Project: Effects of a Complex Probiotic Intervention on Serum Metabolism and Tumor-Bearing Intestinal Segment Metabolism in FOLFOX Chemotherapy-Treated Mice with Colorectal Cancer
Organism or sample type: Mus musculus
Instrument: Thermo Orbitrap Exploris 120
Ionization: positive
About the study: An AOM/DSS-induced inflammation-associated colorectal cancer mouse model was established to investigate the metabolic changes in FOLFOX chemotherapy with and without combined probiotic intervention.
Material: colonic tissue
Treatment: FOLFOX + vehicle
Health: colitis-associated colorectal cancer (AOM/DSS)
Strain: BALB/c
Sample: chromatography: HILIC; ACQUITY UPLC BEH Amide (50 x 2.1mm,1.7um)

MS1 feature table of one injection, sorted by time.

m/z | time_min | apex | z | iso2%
147.044 | 2.91 | 8.6e5 | - | -
483.202 | 2.91 | 8.5e5 | - | -
212.103 | 2.91 | 8.0e5 | - | -
329.065 | 2.91 | 8.0e5 | - | -
274.187 | 2.91 | 7.3e5 | - | -
291.166 | 2.91 | 6.2e5 | - | -
357.213 | 2.91 | 6.0e5 | - | -
316.186 | 2.91 | 6.0e5 | - | -
232.154 | 2.91 | 5.0e5 | - | -
581.325 | 2.91 | 4.7e5 | - | -
131.094 | 2.91 | 4.7e5 | - | -
307.096 | 2.91 | 4.3e5 | - | -
123.044 | 2.91 | 4.3e5 | - | -
85.076 | 2.91 | 3.9e5 | - | -
162.113 | 2.91 | 3.6e5 | - | -
164.109 | 2.91 | 3.3e5 | - | -
223.031 | 2.91 | 3.2e5 | - | -
98.071 | 2.91 | 2.5e5 | - | -
141.066 | 2.92 | 2.6e6 | - | -
129.113 | 2.92 | 1.7e6 | - | -
83.060 | 2.92 | 1.7e6 | - | -
74.096 | 2.92 | 1.3e6 | - | -
188.128 | 2.92 | 1.2e6 | - | -
477.227 | 2.92 | 1.0e6 | - | -
166.051 | 2.92 | 9.0e5 | - | -
433.248 | 2.92 | 6.1e5 | - | -
185.960 | 2.92 | 5.3e5 | - | -
192.123 | 2.92 | 5.3e5 | - | -
280.049 | 2.92 | 3.7e5 | - | -
101.107 | 2.92 | 2.8e5 | - | -
129.102 | 2.92 | 2.4e5 | - | -
309.138 | 2.93 | 1.6e6 | 1 | -
318.191 | 2.93 | 1.2e6 | - | -
161.128 | 2.93 | 6.8e5 | - | -
188.074 | 2.93 | 5.9e5 | - | -
184.003 | 2.93 | 5.2e5 | - | -
170.063 | 2.93 | 3.7e5 | - | -
225.207 | 2.93 | 3.5e5 | - | -
216.207 | 2.93 | 3.4e5 | - | -
571.305 | 2.95 | 2.8e6 | - | -
